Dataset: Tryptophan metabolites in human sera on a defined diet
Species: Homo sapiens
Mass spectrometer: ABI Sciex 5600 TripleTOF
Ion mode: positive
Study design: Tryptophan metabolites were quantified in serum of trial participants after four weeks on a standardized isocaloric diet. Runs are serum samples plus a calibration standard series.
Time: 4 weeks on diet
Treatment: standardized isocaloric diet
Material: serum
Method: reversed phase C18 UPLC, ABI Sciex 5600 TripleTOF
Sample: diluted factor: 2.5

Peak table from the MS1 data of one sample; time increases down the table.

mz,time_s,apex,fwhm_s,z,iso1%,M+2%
303.268,860,7.0e2,23,-,-,-
477.378,860,6.4e2,16,-,-,-
380.297,860,5.4e2,18,-,-,-
304.264,860,5.0e2,14,-,-,-
409.419,860,4.1e2,18,-,-,-
431.345,860,3.8e2,14,-,-,-
212.188,860,3.5e2,11,-,-,-
337.275,860,3.5e2,16,-,-,-
474.434,860,2.7e2,9,-,-,-
295.186,860,1.9e2,16,-,-,-
493.444,860,1.8e2,14,-,-,-
227.225,860,1.4e2,12,-,-,-
494.905,863,1.2e3,14,2,60,-
395.288,863,1.1e3,7,-,-,-
200.185,863,8.7e2,16,-,-,-
487.399,863,6.7e2,12,-,-,-
292.261,863,4.0e2,28,-,-,-
483.912,863,3.6e2,9,-,-,-
497.917,863,3.2e2,14,-,-,-
405.315,863,1.6e2,28,-,-,-
379.292,863,1.5e2,34,-,-,-
289.677,865,6.8e2,9,-,-,-
255.240,865,5.8e2,12,-,-,-
475.398,865,4.8e2,9,2,69,-
462.355,865,4.7e2,16,-,-,-
417.387,865,3.7e2,21,-,-,-
291.264,865,3.5e2,28,-,-,-
283.432,867,9.7e2,14,-,-,-
245.254,867,8.7e2,18,-,-,-
282.285,867,6.0e2,16,-,-,-
273.253,867,5.1e2,14,-,-,-
499.386,867,3.0e2,16,-,-,-
473.349,869,1.1e3,14,-,-,-
472.889,869,6.7e2,11,-,-,-
306.313,869,6.4e2,16,-,-,-
426.300,869,5.2e2,39,-,-,-
464.877,869,4.6e2,14,-,-,-
343.371,869,3.3e2,21,-,-,-
417.311,869,2.3e2,14,-,-,-
287.270,869,2.1e2,25,-,-,-
461.897,869,1.9e2,11,-,-,-
462.390,869,1.9e2,25,-,-,-
279.192,872,9.7e2,18,1,22,-
383.338,872,7.6e2,16,-,-,-
349.227,872,2.6e2,32,-,-,-
368.293,872,2.0e2,9,-,-,-
155.122,874,9.5e2,9,-,-,-
104.116,874,8.7e2,11,-,-,-
440.317,874,8.6e2,21,-,-,-
67.033,874,7.4e2,18,-,-,-
53.017,874,5.2e2,16,-,-,-
80.055,874,4.4e2,30,-,-,-
443.362,874,2.8e2,12,-,-,-
335.814,874,2.2e2,23,-,-,-
480.694,874,2.2e2,18,-,-,-
385.228,874,1.0e2,16,-,-,-
215.150,874,8.8e1,25,-,-,-
441.353,876,1.1e3,16,-,-,-
270.274,876,1.1e3,14,-,-,-
474.365,876,9.9e2,21,-,-,-
443.239,876,9.7e2,7,-,-,-
442.358,876,9.5e2,9,2,28,-
369.241,876,9.5e2,11,-,-,-
295.228,876,9.1e2,11,-,-,-
484.391,876,8.7e2,11,-,-,-
309.241,876,7.4e2,11,-,-,-
364.326,876,7.3e2,14,-,-,-
308.257,876,7.1e2,7,-,-,-
431.406,876,7.1e2,11,-,-,-
184.093,876,6.8e2,9,-,-,-
455.335,876,6.6e2,16,-,-,-
472.883,876,6.6e2,11,-,-,-
297.279,876,6.5e2,11,-,-,-
385.358,876,6.3e2,14,-,-,-
251.229,876,6.0e2,11,-,-,-
459.356,876,5.9e2,14,-,-,-
261.178,876,5.5e2,34,-,-,-
433.419,876,5.2e2,30,-,-,-
427.300,876,5.2e2,21,-,-,-
363.298,876,5.1e2,11,-,-,-
381.398,876,5.1e2,41,1,32,-
450.872,876,5.0e2,11,-,-,-
421.380,876,5.0e2,23,-,-,-
461.385,876,4.9e2,16,-,-,-
477.453,876,4.6e2,23,-,-,-
339.304,876,4.4e2,18,-,-,-
317.284,876,4.4e2,9,-,-,-
371.148,876,4.4e2,11,-,-,-
384.343,876,4.4e2,11,-,-,-
159.154,876,4.2e2,7,-,-,-
436.400,876,4.1e2,11,-,-,-
490.419,876,4.1e2,21,-,-,-
317.249,876,4.0e2,16,-,-,-
301.248,876,3.9e2,11,-,-,-
361.317,876,3.9e2,11,-,-,-
113.143,876,3.6e2,25,-,-,-
300.178,876,3.5e2,14,-,-,-
315.210,876,3.4e2,16,-,-,-
370.303,876,3.3e2,14,-,-,-
381.322,876,3.2e2,18,-,-,-
384.375,876,3.0e2,51,-,-,-
475.435,876,2.8e2,30,-,-,-
419.410,876,2.7e2,11,-,-,-
405.421,876,2.6e2,41,-,-,-
403.405,876,2.6e2,28,-,-,-
293.282,876,2.6e2,18,-,-,-
180.119,876,2.4e2,11,-,-,-
403.367,876,2.2e2,28,-,-,-
416.332,876,2.0e2,14,-,-,-
355.153,876,2.0e2,14,-,-,-
68.016,879,1.1e3,11,-,-,-
489.418,879,7.0e2,23,-,-,-
371.306,879,6.9e2,18,-,-,-
250.241,879,5.9e2,16,-,-,-
494.426,879,5.5e2,16,-,-,-
357.319,879,4.8e2,11,-,-,-
319.263,879,3.5e2,28,-,-,-
187.168,879,2.2e2,16,-,-,-
115.105,879,1.1e2,32,-,-,-
177.182,879,1.0e2,16,-,-,-
280.221,881,9.2e2,12,-,-,-
468.364,881,8.8e2,11,-,-,-
469.385,881,7.9e2,23,-,-,-
278.242,881,7.8e2,21,-,-,-
387.111,881,7.5e2,9,-,-,-
268.258,881,7.1e2,14,-,-,-
193.179,881,6.3e2,9,-,-,-
420.286,881,5.4e2,28,-,-,-
205.180,881,4.0e2,21,-,-,-
163.164,881,3.6e2,14,-,-,-
383.347,881,2.8e2,23,-,-,-
225.210,881,2.5e2,18,-,-,-
263.219,881,2.4e2,14,-,-,-
379.325,881,1.9e2,18,-,-,-
359.340,881,1.8e2,9,-,-,-
420.371,881,1.7e2,32,-,-,-
128.119,883,4.3e2,12,-,-,-
332.296,886,1.0e3,16,-,-,-
153.142,888,9.4e2,12,-,-,-
192.157,888,8.8e2,18,-,-,-
85.071,888,6.0e2,32,-,-,-
255.225,888,3.7e2,18,-,-,-
311.218,888,2.7e2,39,-,-,-
431.837,888,2.5e2,14,-,-,-
459.364,888,2.0e2,21,-,-,-
336.320,892,9.3e2,16,-,-,-
139.125,892,7.3e2,14,-,-,-
151.126,892,6.9e2,14,-,-,-
181.177,892,6.6e2,11,-,-,-
347.301,892,6.1e2,21,-,-,-
493.399,892,4.1e2,18,-,-,-
365.313,892,3.9e2,34,-,-,-
409.816,892,2.5e2,16,-,-,-
133.113,895,6.8e2,16,-,-,-
97.073,895,5.0e2,32,-,-,-
137.145,895,4.4e2,25,-,-,-
123.092,895,2.5e2,41,-,-,-
395.151,897,1.0e3,9,-,-,-
481.293,897,3.1e2,14,-,-,-
273.201,897,1.3e2,18,-,-,-
346.311,899,1.1e3,11,-,-,-
351.177,899,1.1e3,11,-,-,-
324.329,899,6.9e2,9,-,-,-
276.263,899,6.1e2,11,-,-,-
114.101,899,5.0e2,48,-,-,-
147.131,899,5.0e2,11,-,-,-
81.025,899,2.3e2,16,-,-,-
499.436,899,2.2e2,14,-,-,-
437.384,899,2.2e2,37,-,-,-
445.422,899,2.2e2,12,-,-,-
441.297,899,2.1e2,30,-,-,-
300.181,899,2.1e2,21,-,-,-
385.308,899,1.8e2,18,-,-,-
433.422,899,1.6e2,9,-,-,-
275.197,899,9.9e1,16,-,-,-
433.385,899,9.0e1,11,-,-,-
79.060,902,1.0e3,14,-,-,-
137.109,902,9.6e2,7,-,-,-
119.096,902,6.9e2,25,-,-,-
141.142,902,3.7e2,21,-,-,-
387.371,902,9.5e1,25,-,-,-
463.396,904,5.3e2,11,-,-,-
459.307,904,3.4e2,25,-,-,-
452.369,904,3.2e2,18,-,-,-
405.385,904,3.0e2,14,-,-,-
239.264,904,2.7e2,16,-,-,-
323.186,904,9.3e1,14,-,-,-
279.266,906,7.2e2,16,-,-,-
80.055,906,4.6e2,21,-,-,-
480.401,906,2.1e2,21,-,-,-
220.136,906,1.3e2,18,-,-,-
329.312,909,6.6e2,23,-,-,-
349.324,909,5.7e2,9,-,-,-
451.361,909,5.1e2,14,-,-,-
482.876,909,4.1e2,9,-,-,-
478.392,909,4.0e2,12,-,-,-
277.248,909,3.5e2,25,-,-,-
433.347,909,3.4e2,14,-,-,-
398.812,909,3.4e2,12,-,-,-
415.327,909,3.3e2,21,-,-,-
395.376,909,2.4e2,23,-,-,-
384.370,909,2.3e2,21,-,-,-
341.312,909,1.9e2,18,-,-,-
355.330,909,1.7e2,14,-,-,-
435.402,909,1.6e2,18,-,-,-
235.195,909,1.5e2,83,-,-,-
341.240,909,1.5e2,28,-,-,-
469.035,909,1.3e2,12,-,-,-
141.105,911,1.0e3,16,-,-,-
341.347,911,3.6e2,21,-,-,-
449.371,911,2.4e2,12,-,-,-
417.386,911,2.4e2,18,-,-,-
323.228,911,1.7e2,21,-,-,-
249.214,913,3.0e2,16,-,-,-
220.204,913,2.8e2,18,-,-,-
475.364,913,2.4e2,11,-,-,-
337.321,913,1.8e2,41,-,-,-
150.104,915,1.0e3,9,-,-,-
83.091,915,8.2e2,7,-,-,-
261.174,918,5.1e2,23,-,-,-
212.224,918,3.5e2,9,-,-,-
255.281,918,3.5e2,11,-,-,-
174.652,920,7.1e2,9,-,-,-
227.227,920,3.9e2,11,-,-,-
488.401,920,1.9e2,21,-,-,-
389.315,922,1.1e3,7,-,-,-
275.306,922,9.6e2,11,1,25,-
315.294,922,9.3e2,16,2,40,-
365.313,922,7.9e2,11,-,-,-
438.350,922,7.5e2,7,-,-,-
473.423,922,7.0e2,14,-,-,-
324.328,922,6.0e2,16,-,-,-
313.182,922,2.6e2,76,-,-,-
240.260,922,2.1e2,18,-,-,-
226.243,922,2.0e2,9,-,-,-
459.307,922,1.7e2,12,-,-,-
300.297,922,1.1e2,21,-,-,-
451.362,925,5.5e2,9,-,-,-
425.267,925,4.6e2,12,-,-,-
311.185,925,1.8e2,18,-,-,-
309.241,927,1.0e3,14,1,28,-
242.276,927,5.9e2,9,-,-,-
111.127,927,2.6e2,12,-,-,-
436.366,927,1.9e2,14,-,-,-
104.115,929,2.0e2,14,-,-,-
223.194,932,9.5e2,16,1,18,-
440.317,932,2.6e2,9,-,-,-
205.180,932,2.5e2,21,-,-,-
395.376,932,1.9e2,53,-,-,-
463.434,932,1.4e2,14,-,-,-
270.312,932,1.0e2,11,-,-,-
297.278,934,4.8e2,30,-,-,-
379.331,934,3.4e2,28,1,35,-
391.406,934,3.2e2,23,-,-,-
421.421,934,3.1e2,14,-,-,-
371.149,934,1.9e2,11,-,-,-
479.396,934,1.8e2,16,-,-,-
397.322,934,1.3e2,18,-,-,-
164.163,934,1.1e2,25,-,-,-
489.418,936,8.8e2,30,1,31,-
435.324,936,6.3e2,16,-,-,-
495.453,936,4.3e2,11,-,-,-
226.205,936,3.4e2,28,-,-,-
467.432,936,3.1e2,21,-,-,-
361.316,936,2.7e2,16,-,-,-
459.312,936,2.7e2,16,-,-,-
395.326,936,2.3e2,11,-,-,-
439.399,936,1.9e2,32,-,-,-
228.224,938,9.2e2,18,1,16,-
424.415,938,4.4e2,14,-,-,-
363.355,938,3.7e2,11,-,-,-
452.435,938,2.9e2,18,-,-,-
445.383,938,2.5e2,41,-,-,-
266.205,938,2.5e2,25,-,-,-
367.258,938,2.4e2,21,-,-,-
283.208,938,2.3e2,23,-,-,-
278.280,938,2.3e2,14,-,-,-
477.418,938,2.1e2,18,-,-,-
421.379,938,1.9e2,60,-,-,-
393.260,938,1.9e2,62,-,-,-
371.273,938,1.5e2,11,-,-,-
97.073,938,1.5e2,11,-,-,-
437.396,938,1.5e2,14,-,-,-
368.261,938,1.5e2,16,-,-,-
357.192,938,1.3e2,37,-,-,-
435.367,938,1.2e2,23,-,-,-
195.195,941,1.0e3,16,1,17,-
305.281,941,1.0e3,18,1,25,-
279.264,941,1.0e3,21,1,23,-
181.177,941,9.9e2,16,1,18,-
419.367,941,8.7e2,23,1,32,-
367.340,941,8.3e2,14,-,-,-
321.279,941,8.3e2,16,-,-,-
209.213,941,8.0e2,18,-,-,-
167.160,941,8.0e2,16,-,-,-
327.267,941,6.9e2,18,1,27,-
129.103,941,6.7e2,16,-,-,-
163.165,941,6.5e2,16,-,-,-
463.399,941,6.1e2,18,1,27,-
177.182,941,6.1e2,16,1,18,-
383.338,941,5.7e2,11,-,-,-
139.125,941,5.3e2,16,-,-,-
149.147,941,4.9e2,16,-,-,-
395.262,941,4.5e2,21,1,40,-
469.387,941,4.4e2,16,-,-,-
155.195,941,4.1e2,16,-,-,-
365.320,941,4.1e2,14,-,-,-
299.294,941,3.8e2,28,-,-,-
115.086,941,3.7e2,16,-,-,-
135.130,941,3.6e2,18,-,-,-
125.107,941,3.5e2,18,-,-,-
99.125,941,3.5e2,16,-,-,-
223.231,941,3.5e2,16,-,-,-
85.108,941,3.1e2,16,-,-,-
109.111,941,3.0e2,18,-,-,-
461.387,941,3.0e2,32,-,-,-
346.301,941,2.8e2,14,-,-,-
123.128,941,2.8e2,16,-,-,-
429.425,941,2.7e2,9,-,-,-
121.112,941,2.6e2,18,-,-,-
435.400,941,2.4e2,32,-,-,-
417.292,941,2.3e2,30,-,-,-
81.076,941,2.0e2,11,-,-,-
205.217,941,1.9e2,14,-,-,-
409.420,941,1.8e2,23,-,-,-
347.301,941,1.8e2,16,-,-,-
97.109,941,1.7e2,23,-,-,-
317.307,941,1.7e2,25,-,-,-
497.403,941,1.6e2,32,-,-,-
433.349,941,1.6e2,25,-,-,-
125.144,941,1.5e2,14,-,-,-
367.218,941,1.2e2,55,-,-,-
241.243,943,1.1e3,16,1,21,-
143.120,943,1.0e3,16,-,-,-
214.209,943,9.9e2,11,-,-,-
403.406,943,7.9e2,28,1,33,-
471.404,943,7.6e2,18,1,38,-
324.329,943,7.5e2,16,1,23,-
321.248,943,6.9e2,16,-,-,-
338.348,943,6.7e2,7,-,-,-
153.142,943,6.7e2,16,-,-,-
499.471,943,6.5e2,7,-,-,-
113.143,943,6.3e2,16,-,-,-
199.227,943,6.2e2,16,1,18,-
298.317,943,5.9e2,28,-,-,-
141.177,943,5.8e2,16,-,-,-
191.200,943,5.5e2,18,-,-,-
127.160,943,5.3e2,16,-,-,-
282.404,943,4.5e2,16,-,-,-
411.303,943,4.3e2,16,-,-,-
264.449,943,3.7e2,14,-,-,-
151.163,943,3.7e2,18,-,-,-
445.423,943,3.6e2,23,-,-,-
450.421,943,3.5e2,21,-,-,-
291.302,943,3.4e2,14,-,-,-
395.435,943,3.2e2,14,-,-,-
457.384,943,3.2e2,12,-,-,-
389.388,943,3.1e2,37,-,-,-
137.146,943,3.1e2,18,-,-,-
165.181,943,3.0e2,18,-,-,-
185.210,943,3.0e2,18,-,-,-
169.213,943,3.0e2,16,-,-,-
184.189,943,2.9e2,12,-,-,-
481.305,943,2.6e2,32,-,-,-
336.217,943,2.5e2,21,-,-,-
223.267,943,2.5e2,16,-,-,-
257.204,943,2.4e2,18,-,-,-
317.248,943,2.2e2,9,-,-,-
368.383,943,2.2e2,21,-,-,-
405.386,943,2.2e2,28,-,-,-
433.382,943,2.0e2,23,-,-,-
447.439,943,1.8e2,16,-,-,-
295.263,943,1.7e2,21,-,-,-
299.176,943,1.6e2,9,-,-,-
280.194,943,1.6e2,41,-,-,-
343.260,943,1.4e2,23,-,-,-
179.162,943,1.3e2,41,-,-,-
407.222,943,1.2e2,16,-,-,-
419.403,943,1.1e2,34,-,-,-
451.432,945,8.8e2,14,-,-,-
261.178,945,5.0e2,34,1,24,-
415.408,945,4.7e2,16,1,35,-
481.417,945,3.8e2,9,-,-,-
454.334,945,3.3e2,21,-,-,-
423.398,945,3.1e2,32,-,-,-
354.229,945,3.0e2,21,-,-,-
477.374,945,2.6e2,30,-,-,-
455.378,945,2.3e2,12,-,-,-
359.341,945,2.1e2,14,-,-,-
437.252,945,2.1e2,16,-,-,-
291.265,945,1.6e2,23,-,-,-
295.187,945,1.5e2,136,-,-,-
355.151,945,1.5e2,53,-,-,-
399.264,945,1.4e2,18,-,-,-
340.389,945,1.3e2,25,-,-,-
293.176,945,1.2e2,16,-,-,-
433.422,948,9.0e2,16,1,41,-
323.296,948,1.7e2,12,-,-,-
384.344,948,1.4e2,46,-,-,-
486.906,948,9.9e1,21,-,-,-
